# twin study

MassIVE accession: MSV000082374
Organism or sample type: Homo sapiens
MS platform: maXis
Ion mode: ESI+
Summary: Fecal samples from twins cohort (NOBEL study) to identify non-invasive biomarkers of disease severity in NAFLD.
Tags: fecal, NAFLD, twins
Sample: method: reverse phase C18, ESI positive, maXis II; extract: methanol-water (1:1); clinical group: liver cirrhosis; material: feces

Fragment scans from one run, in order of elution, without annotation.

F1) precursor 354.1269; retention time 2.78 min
{(142.0718,12);(167.0918,19);(180.1051,14);(184.0266,15);(209.0350,43);(210.0385,100);(211.0435,22);(222.1127,18);(253.0810,25);(354.1259,64)}

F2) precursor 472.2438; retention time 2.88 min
{(125.0848,6);(135.0988,6);(169.0990,8);(180.1019,100);(181.1102,6);(290.1034,11);(293.1814,13);(303.1700,39);(347.1560,31);(472.2446,13)}

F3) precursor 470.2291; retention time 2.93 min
{(162.0941,11);(180.1024,7);(213.1067,9);(213.1373,10);(225.1031,6);(239.1203,6);(317.1448,8);(345.1439,100);(346.1497,16);(470.2281,9)}

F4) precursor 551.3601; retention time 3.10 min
{(180.1026,14);(225.1367,18);(227.1540,10);(299.1740,20);(300.1810,27);(301.1909,76);(302.1946,18);(426.2715,25);(549.3450,37);(551.3613,100)}

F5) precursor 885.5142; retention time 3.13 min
{(180.1005,12);(225.1377,7);(343.1653,38);(344.1697,6);(468.2505,37);(593.3388,9);(635.3468,6);(760.4333,11);(883.5015,12);(885.5117,100)}

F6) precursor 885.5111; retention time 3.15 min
{(180.1011,62);(225.1333,22);(343.1638,52);(344.1681,26);(468.2533,68);(469.2526,23);(593.3281,17);(760.4271,31);(883.4890,25);(885.5140,100)}

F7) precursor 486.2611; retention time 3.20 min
{(83.0872,12);(198.0728,8);(226.1119,9);(269.1235,9);(329.1495,9);(345.1432,18);(346.1496,8);(359.1543,11);(361.1712,11);(486.2596,100)}

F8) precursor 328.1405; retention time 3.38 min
{(192.0722,17);(194.0810,14);(195.0950,13);(201.0905,22);(208.0995,39);(232.1121,13);(238.1080,24);(298.1331,55);(299.1346,26);(328.1385,100)}

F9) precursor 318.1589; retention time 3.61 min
{(80.0488,8);(83.0838,13);(120.0786,22);(138.0631,9);(180.1001,100);(181.1025,13);(224.0397,13);(224.0570,19);(240.0499,12);(242.0693,43)}

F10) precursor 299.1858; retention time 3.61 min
{(83.0874,8);(108.0813,21);(120.0752,11);(121.0898,13);(132.0885,6);(150.0897,8);(168.1014,63);(180.1021,100);(181.1076,18);(293.1830,7)}

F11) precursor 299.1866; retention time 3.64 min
{(108.0847,11);(120.0814,17);(121.0897,39);(126.0938,26);(132.0963,14);(168.1016,50);(180.1012,100);(181.0780,10);(181.1056,33);(182.1067,10)}

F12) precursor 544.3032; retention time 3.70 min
{(103.0373,2);(162.1120,100);(163.1156,16);(485.2354,11);(486.2313,5);(544.3079,9)}

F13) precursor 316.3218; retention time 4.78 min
{(81.0692,20);(98.9787,17);(99.9882,14);(123.1123,15);(196.0992,12);(280.3035,22);(296.2950,14);(298.3130,100);(299.3245,16);(316.3252,57)}

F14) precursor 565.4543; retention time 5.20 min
{(150.1322,11);(177.1635,17);(192.1527,12);(203.1776,19);(217.1937,12);(223.1670,22);(233.2286,12);(359.2954,100);(490.1887,12);(563.3561,25)}

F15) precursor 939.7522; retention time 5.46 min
{(321.2090,34);(339.2186,85);(340.2225,17);(345.2297,6);(357.2305,100);(358.2367,16);(375.2428,51);(639.4847,95);(640.4827,24);(641.4791,5)}

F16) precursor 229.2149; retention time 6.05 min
{(85.1013,16);(103.9446,12);(131.0868,9);(134.9625,7);(171.1011,10);(174.1518,10);(183.9818,11);(212.1430,11);(229.2115,100)}

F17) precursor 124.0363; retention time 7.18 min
{(107.0596,37);(124.0362,100)}

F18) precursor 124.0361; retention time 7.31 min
{(124.0363,13);(124.0865,100)}

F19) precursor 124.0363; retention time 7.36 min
{(74.9362,14);(98.0074,39);(99.0037,16);(116.9406,11);(124.0370,100)}

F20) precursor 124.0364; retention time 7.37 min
{(102.5147,100)}

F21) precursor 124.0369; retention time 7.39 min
{(107.0567,100);(115.9549,60)}

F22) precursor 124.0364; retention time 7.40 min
{(83.0610,22);(84.0509,14);(116.9709,13);(124.0348,100)}

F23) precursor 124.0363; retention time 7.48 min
{(97.0077,37);(124.0389,100)}

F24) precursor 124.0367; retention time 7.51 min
{(83.0609,100);(124.0368,85)}

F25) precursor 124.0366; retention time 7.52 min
{(83.0597,33);(124.0368,100)}

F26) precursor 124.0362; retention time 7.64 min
{(83.0614,18);(107.0602,17);(116.9719,21);(124.0354,100)}

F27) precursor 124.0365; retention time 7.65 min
{(81.0693,63);(83.0609,100)}

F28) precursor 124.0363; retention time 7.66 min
{(83.0602,27);(115.9633,28);(124.0363,100)}

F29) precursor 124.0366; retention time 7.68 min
{(108.0551,21);(124.0388,100)}

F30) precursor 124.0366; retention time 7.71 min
{(83.0598,56);(124.0385,100)}

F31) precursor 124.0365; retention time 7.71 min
{(83.0611,29);(84.0431,16);(106.0110,38);(124.0363,100)}

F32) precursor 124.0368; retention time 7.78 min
{(123.0896,3);(124.0369,29);(124.0867,100)}

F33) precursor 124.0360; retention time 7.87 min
{(83.0588,19);(124.0354,100)}

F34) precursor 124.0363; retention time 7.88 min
{(108.0545,10);(124.0365,100)}

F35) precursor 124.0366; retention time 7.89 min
{(83.0597,35);(124.0349,100)}

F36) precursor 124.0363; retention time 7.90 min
{(97.0090,44);(124.0364,100)}

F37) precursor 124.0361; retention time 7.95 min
{(107.0592,70);(124.0340,100)}

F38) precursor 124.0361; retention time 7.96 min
{(123.0880,5);(124.0380,23);(124.0867,100);(124.3064,5)}

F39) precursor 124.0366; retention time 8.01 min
{(83.0607,39);(124.0382,100)}

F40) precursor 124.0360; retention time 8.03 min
{(83.0590,10);(97.0096,13);(124.0380,100)}

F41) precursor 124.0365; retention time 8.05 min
{(123.0943,11);(124.0111,7);(124.0368,20);(124.0563,4);(124.0879,100)}

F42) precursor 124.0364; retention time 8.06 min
{(123.0889,18);(124.0384,16);(124.0855,100)}

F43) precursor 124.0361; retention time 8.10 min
{(82.0625,13);(124.0360,100)}

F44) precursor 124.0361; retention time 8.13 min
{(97.0088,23);(107.0581,7);(124.0352,100)}

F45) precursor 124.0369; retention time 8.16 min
{(83.0595,51);(93.0010,18);(97.0200,27);(124.0363,100)}

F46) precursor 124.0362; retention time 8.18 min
{(123.0804,25);(124.0166,11);(124.0357,22);(124.0855,100)}

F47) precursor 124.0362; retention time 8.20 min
{(83.0604,100);(107.0580,50)}

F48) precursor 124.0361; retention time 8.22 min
{(83.0657,27);(84.0469,33);(84.0635,18);(97.0675,14);(124.0354,100)}

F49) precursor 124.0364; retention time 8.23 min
{(107.0602,43);(124.0377,100)}

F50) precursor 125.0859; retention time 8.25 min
{(116.9725,27);(125.0869,100)}

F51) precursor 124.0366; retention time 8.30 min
{(123.0925,11);(123.9641,4);(124.0364,22);(124.0863,100)}

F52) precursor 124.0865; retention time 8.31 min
{(123.0908,6);(124.0360,16);(124.0583,5);(124.0858,100)}

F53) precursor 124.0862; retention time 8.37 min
{(123.0933,14);(124.0357,12);(124.0855,100)}

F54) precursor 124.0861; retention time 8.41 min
{(83.0630,7);(124.0866,100)}

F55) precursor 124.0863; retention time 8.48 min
{(84.0443,8);(124.0877,100)}

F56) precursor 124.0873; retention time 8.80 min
{(123.0913,4);(123.1149,3);(124.0393,19);(124.0861,100);(124.1302,3)}

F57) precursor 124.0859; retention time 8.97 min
{(113.0330,4);(124.0861,100)}

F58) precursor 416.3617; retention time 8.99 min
{(105.0661,4);(108.0535,4);(150.0678,14);(151.0741,95);(152.0758,8);(165.0888,6);(177.0837,6);(191.1043,10);(205.1196,4);(416.3631,100)}

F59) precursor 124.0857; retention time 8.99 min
{(83.0599,4);(94.0263,6);(124.0853,100)}

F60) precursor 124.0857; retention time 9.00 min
{(97.0758,4);(112.0351,6);(124.0855,100)}

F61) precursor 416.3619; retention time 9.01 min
{(122.0732,1);(123.0792,3);(150.0660,4);(151.0743,36);(152.0781,4);(165.0895,2);(177.0904,6);(191.1058,10);(205.1217,4);(416.3638,100)}

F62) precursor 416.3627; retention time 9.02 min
{(123.0800,2);(150.0661,6);(151.0747,39);(152.0797,6);(163.1083,2);(164.0840,2);(177.0911,8);(191.1037,13);(205.1247,5);(416.3632,100)}

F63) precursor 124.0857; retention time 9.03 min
{(83.0591,4);(124.0861,100)}

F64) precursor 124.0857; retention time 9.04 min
{(83.0603,4);(124.0863,100)}

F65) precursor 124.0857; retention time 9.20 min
{(83.0602,9);(124.0862,100)}

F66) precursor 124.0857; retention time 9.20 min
{(123.0730,3);(123.0960,4);(124.0349,15);(124.0564,3);(124.0855,100)}

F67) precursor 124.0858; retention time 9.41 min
{(83.0602,7);(124.0862,100)}

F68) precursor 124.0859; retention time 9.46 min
{(83.0590,19);(124.0850,100)}

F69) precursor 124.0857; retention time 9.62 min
{(83.0602,19);(124.0861,100)}

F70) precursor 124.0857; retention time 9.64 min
{(83.0603,5);(124.0856,100)}

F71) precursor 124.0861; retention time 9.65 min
{(96.0434,7);(124.0862,100)}

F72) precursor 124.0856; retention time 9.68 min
{(83.0611,10);(112.0380,6);(124.0864,100)}

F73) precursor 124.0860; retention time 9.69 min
{(123.0793,18);(124.0367,24);(124.0862,100)}

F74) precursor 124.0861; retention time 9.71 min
{(123.0683,5);(123.0883,11);(124.0369,24);(124.0867,100)}

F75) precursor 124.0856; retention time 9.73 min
{(83.0566,4);(88.0042,4);(124.0854,100)}

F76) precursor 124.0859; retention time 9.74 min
{(84.0430,4);(124.0847,100)}

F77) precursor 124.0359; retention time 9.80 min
{(79.0555,50);(124.0367,100)}

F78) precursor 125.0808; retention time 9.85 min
{(84.0414,5);(107.0608,12);(125.0801,100)}

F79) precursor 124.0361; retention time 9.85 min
{(83.0631,36);(84.0556,26);(98.0714,51);(107.0646,40);(124.0388,100)}

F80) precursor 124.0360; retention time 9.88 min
{(123.0850,23);(124.0318,16);(124.0621,5);(124.0865,100)}

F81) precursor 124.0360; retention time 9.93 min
{(83.0617,58);(107.0612,31);(124.0372,100)}

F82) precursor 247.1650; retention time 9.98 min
{(83.0574,11);(124.0851,100);(124.1330,10);(148.0892,21);(165.1156,12);(189.1106,12);(206.1382,17);(222.9297,9);(226.0488,11);(247.1635,58)}

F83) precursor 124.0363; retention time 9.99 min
{(83.0617,20);(124.0359,100)}

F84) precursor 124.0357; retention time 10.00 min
{(83.0584,100);(107.0613,30);(124.0378,54)}
